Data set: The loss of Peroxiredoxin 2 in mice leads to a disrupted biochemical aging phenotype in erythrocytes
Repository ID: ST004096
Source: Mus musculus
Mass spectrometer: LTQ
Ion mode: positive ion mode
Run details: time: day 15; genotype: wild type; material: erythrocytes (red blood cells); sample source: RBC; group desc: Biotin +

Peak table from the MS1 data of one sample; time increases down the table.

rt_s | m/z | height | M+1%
380 | 387.2 | 1.1e4 | -
380 | 188.0 | 3.3e4 | -
380 | 257.1 | 3.0e4 | -
380 | 228.1 | 2.5e4 | -
380 | 258.0 | 2.3e4 | -
380 | 243.1 | 2.1e4 | -
380 | 317.0 | 1.6e4 | -
380 | 434.8 | 1.5e4 | -
380 | 372.6 | 1.3e4 | -
381 | 193.2 | 4.3e4 | -
381 | 281.2 | 2.8e4 | -
381 | 293.2 | 1.6e4 | -
381 | 318.0 | 1.4e4 | -
381 | 803.5 | 1.1e4 | -
381 | 295.0 | 3.7e4 | -
381 | 285.1 | 2.7e4 | -
381 | 323.2 | 2.5e4 | -
381 | 468.8 | 1.5e4 | -
381 | 365.0 | 1.3e4 | -
381 | 482.9 | 1.3e4 | -
381 | 136.1 | 6.6e4 | -
381 | 147.1 | 5.7e4 | -
381 | 353.6 | 4.2e4 | -
381 | 253.1 | 1.9e4 | -
381 | 261.0 | 1.8e4 | -
381 | 390.3 | 1.8e4 | -
381 | 158.2 | 1.8e4 | -
381 | 376.5 | 9.8e3 | -
382 | 134.2 | 3.5e4 | -
382 | 245.1 | 3.3e4 | -
382 | 128.2 | 2.7e4 | -
382 | 140.2 | 2.3e4 | -
382 | 309.8 | 2.3e4 | -
382 | 338.8 | 1.9e4 | -
382 | 118.2 | 1.8e4 | -
382 | 311.9 | 1.7e4 | -
382 | 352.0 | 1.6e4 | -
382 | 375.4 | 1.5e4 | -
382 | 420.0 | 1.3e4 | -
382 | 406.2 | 1.2e4 | -
382 | 399.2 | 1.2e4 | -
382 | 321.0 | 1.2e4 | -
382 | 540.7 | 1.0e4 | -
383 | 295.9 | 2.7e4 | -
383 | 312.9 | 2.6e4 | -
383 | 284.0 | 2.4e4 | -
383 | 363.7 | 2.0e4 | -
383 | 340.0 | 1.7e4 | -
383 | 327.1 | 1.5e4 | -
383 | 382.0 | 1.2e4 | -
383 | 526.2 | 3.6e4 | 53
383 | 806.0 | 2.1e4 | -
383 | 304.9 | 9.2e3 | -
383 | 299.0 | 2.9e4 | -
383 | 138.2 | 2.5e4 | -
383 | 146.1 | 2.1e4 | -
383 | 368.3 | 1.9e4 | -
383 | 454.8 | 1.6e4 | -
383 | 142.2 | 1.3e4 | -
384 | 114.2 | 5.6e4 | -
384 | 183.1 | 4.8e4 | -
384 | 251.1 | 3.4e4 | -
384 | 325.3 | 3.3e4 | -
384 | 162.1 | 3.3e4 | -
384 | 309.0 | 2.9e4 | -
384 | 225.0 | 2.6e4 | -
384 | 287.0 | 2.2e4 | -
384 | 413.5 | 1.1e4 | -
384 | 340.9 | 1.1e4 | -
384 | 404.3 | 1.0e4 | -
384 | 407.0 | 9.4e3 | -
384 | 326.2 | 1.4e4 | -
385 | 209.1 | 5.3e4 | -
385 | 170.1 | 4.8e4 | -
385 | 320.9 | 1.2e4 | -
385 | 216.1 | 2.3e4 | -
385 | 339.1 | 1.7e4 | -
385 | 352.9 | 9.4e3 | -
385 | 259.8 | 4.0e4 | -
385 | 132.1 | 1.9e4 | -
386 | 805.6 | 3.1e4 | -
386 | 540.1 | 1.3e4 | 56
387 | 220.0 | 2.9e4 | -
387 | 259.2 | 2.1e4 | -
387 | 328.1 | 1.4e4 | -
388 | 496.8 | 1.1e4 | 44
388 | 340.4 | 1.0e4 | -
390 | 289.6 | 1.2e4 | -
390 | 606.9 | 9.8e3 | -
391 | 156.2 | 1.7e4 | -
391 | 482.8 | 2.0e4 | -
391 | 270.1 | 1.3e4 | -
392 | 412.0 | 2.5e4 | -
393 | 410.1 | 2.0e4 | -
393 | 806.0 | 1.3e4 | -
394 | 336.3 | 1.2e4 | -
395 | 804.5 | 1.2e4 | -
396 | 805.3 | 1.6e4 | -
396 | 328.9 | 1.1e4 | -
397 | 410.7 | 2.2e4 | -
399 | 193.2 | 1.9e4 | -
400 | 409.6 | 9.8e3 | -
401 | 411.2 | 2.9e4 | -
402 | 323.2 | 9.6e3 | -
404 | 410.1 | 1.1e4 | -
405 | 411.9 | 1.2e4 | -
405 | 126.1 | 4.5e4 | -
405 | 285.1 | 9.9e3 | -
406 | 329.8 | 1.8e4 | -
408 | 145.1 | 4.8e4 | -
408 | 115.2 | 3.7e4 | -
408 | 116.1 | 3.0e4 | -
408 | 131.1 | 2.6e4 | -
408 | 144.1 | 2.1e4 | -
408 | 113.2 | 1.9e4 | -
408 | 125.1 | 1.8e4 | -
408 | 122.2 | 1.5e4 | -
408 | 120.1 | 1.5e4 | -
408 | 106.2 | 1.4e4 | -
409 | 410.0 | 1.1e4 | -
409 | 410.7 | 1.4e4 | -
410 | 804.9 | 1.3e4 | -
412 | 329.4 | 1.4e4 | -
412 | 411.9 | 1.2e4 | -
412 | 259.2 | 1.1e4 | -
412 | 410.2 | 1.0e4 | -
414 | 410.8 | 1.2e4 | -
414 | 329.0 | 1.1e4 | -
416 | 336.3 | 9.3e3 | -
417 | 411.1 | 2.2e4 | -
423 | 336.4 | 1.1e4 | -
425 | 805.6 | 1.1e4 | 58
426 | 410.4 | 1.6e4 | -
429 | 148.1 | 4.6e4 | -
429 | 410.7 | 1.1e4 | -
433 | 412.5 | 9.7e3 | 18
435 | 329.3 | 1.0e4 | -
439 | 410.9 | 1.8e4 | -
440 | 410.4 | 1.3e4 | -
443 | 410.1 | 1.1e4 | -
